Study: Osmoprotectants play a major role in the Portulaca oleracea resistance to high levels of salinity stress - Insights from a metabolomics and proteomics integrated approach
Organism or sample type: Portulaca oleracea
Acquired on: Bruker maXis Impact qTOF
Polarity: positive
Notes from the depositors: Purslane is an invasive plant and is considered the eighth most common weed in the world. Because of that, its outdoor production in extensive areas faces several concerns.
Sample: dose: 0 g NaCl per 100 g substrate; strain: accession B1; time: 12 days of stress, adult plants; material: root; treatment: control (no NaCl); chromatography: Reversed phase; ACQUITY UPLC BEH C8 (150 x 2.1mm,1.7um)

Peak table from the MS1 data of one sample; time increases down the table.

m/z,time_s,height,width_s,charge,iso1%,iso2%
926.161,964,7.5e2,12,-,-,-
489.804,964,7.5e2,8,-,-,-
896.639,964,9.8e2,25,-,-,-
983.703,964,9.2e2,4,-,-,-
700.506,964,7.0e2,4,-,-,-
662.145,965,7.1e2,5,-,-,-
681.160,965,7.1e2,5,-,-,-
875.302,965,9.3e2,10,-,-,-
777.896,966,7.0e2,15,-,-,-
700.842,966,7.0e2,6,-,-,-
885.672,966,9.3e2,10,-,-,-
836.271,966,9.0e2,12,-,-,-
925.660,967,9.4e2,4,-,-,-
680.477,967,7.5e2,4,-,-,-
458.260,967,7.4e2,3,-,-,-
438.379,968,9.8e2,8,-,-,-
778.232,968,8.5e2,11,-,-,-
901.645,968,7.6e2,7,-,-,-
356.908,968,1.1e3,35,-,-,-
1013.225,968,7.6e2,7,-,-,-
838.598,969,1.0e3,11,-,-,-
522.597,969,9.4e2,5,-,-,-
836.761,969,7.2e2,6,-,-,-
882.721,970,9.5e2,11,-,-,-
409.382,970,9.2e2,8,-,-,-
470.332,970,9.0e2,9,-,-,-
739.535,970,8.4e2,3,-,-,-
894.317,970,7.4e2,3,-,-,-
720.191,971,9.7e2,9,-,-,-
983.701,971,8.2e2,12,-,-,-
1100.286,971,7.3e2,8,-,-,-
897.140,971,8.9e2,10,-,-,-
693.493,971,7.2e2,8,-,-,-
955.184,972,9.1e2,6,-,-,-
926.161,972,7.0e2,6,-,-,-
867.616,973,1.0e3,3,-,-,-
687.605,973,8.4e2,8,-,-,-
700.509,973,7.5e2,6,3,141,-
758.548,973,7.2e2,13,-,-,-
682.649,973,1.0e3,13,-,-,-
1013.224,973,9.1e2,4,-,-,-
809.577,973,8.5e2,12,-,-,-
839.099,975,1.1e3,23,-,-,-
563.575,975,1.1e3,27,-,-,-
523.864,975,7.8e2,5,-,-,-
839.709,975,1.0e3,17,-,-,-
1013.724,975,7.4e2,6,-,-,-
739.201,976,8.6e2,5,-,-,-
797.578,976,7.4e2,8,-,-,-
810.079,977,1.3e3,7,-,-,-
829.667,977,1.2e3,51,-,-,-
720.188,977,8.9e2,7,-,-,-
984.204,978,8.6e2,9,-,-,-
855.619,978,7.3e2,10,-,-,-
813.694,978,6.9e2,4,-,-,-
367.113,978,1.3e3,32,-,-,-
719.855,978,9.6e2,8,-,-,-
623.031,978,7.9e2,8,-,-,-
378.899,978,7.4e2,10,-,-,-
306.894,979,1.1e3,15,-,-,-
821.740,979,8.9e2,9,-,-,-
587.357,979,9.5e2,16,-,-,-
550.627,980,8.6e2,10,-,-,-
438.379,980,1.0e3,8,-,-,-
441.297,980,9.9e2,39,-,-,-
954.685,980,8.5e2,5,-,-,-
470.332,982,8.2e2,3,-,-,-
720.523,982,7.0e2,4,-,-,-
868.619,982,7.3e2,6,-,-,-
344.227,983,9.5e2,11,-,-,-
1013.222,983,7.4e2,5,-,-,-
926.160,983,7.0e2,2,-,-,-
896.637,984,7.0e2,7,-,-,-
308.192,984,8.0e2,3,-,-,-
479.238,985,1.1e3,11,-,-,-
836.272,985,1.0e3,5,-,-,-
984.202,985,8.6e2,13,-,-,-
838.596,985,8.5e2,8,-,-,-
549.405,986,1.1e3,85,-,-,-
781.056,986,8.8e2,4,-,-,-
722.512,986,8.8e2,11,-,-,-
818.671,986,7.6e2,6,-,-,-
836.765,986,7.0e2,7,-,-,-
778.230,987,9.8e2,10,-,-,-
983.706,987,7.8e2,3,-,-,-
881.698,987,7.5e2,4,-,-,-
797.580,987,9.7e2,2,-,-,-
433.332,987,7.3e2,7,-,-,-
794.720,987,6.9e2,6,-,-,-
739.536,988,1.1e3,12,-,-,-
780.555,988,8.4e2,6,-,-,-
693.493,988,7.8e2,8,-,-,-
430.912,988,7.6e2,4,-,-,-
759.218,989,9.9e2,20,-,-,-
751.534,989,9.8e2,17,2,78,-
664.462,989,9.3e2,36,-,-,-
845.687,989,7.9e2,15,-,-,-
900.791,989,1.2e3,26,-,-,-
816.925,989,1.1e3,3,-,-,-
904.742,989,9.8e2,22,-,-,-
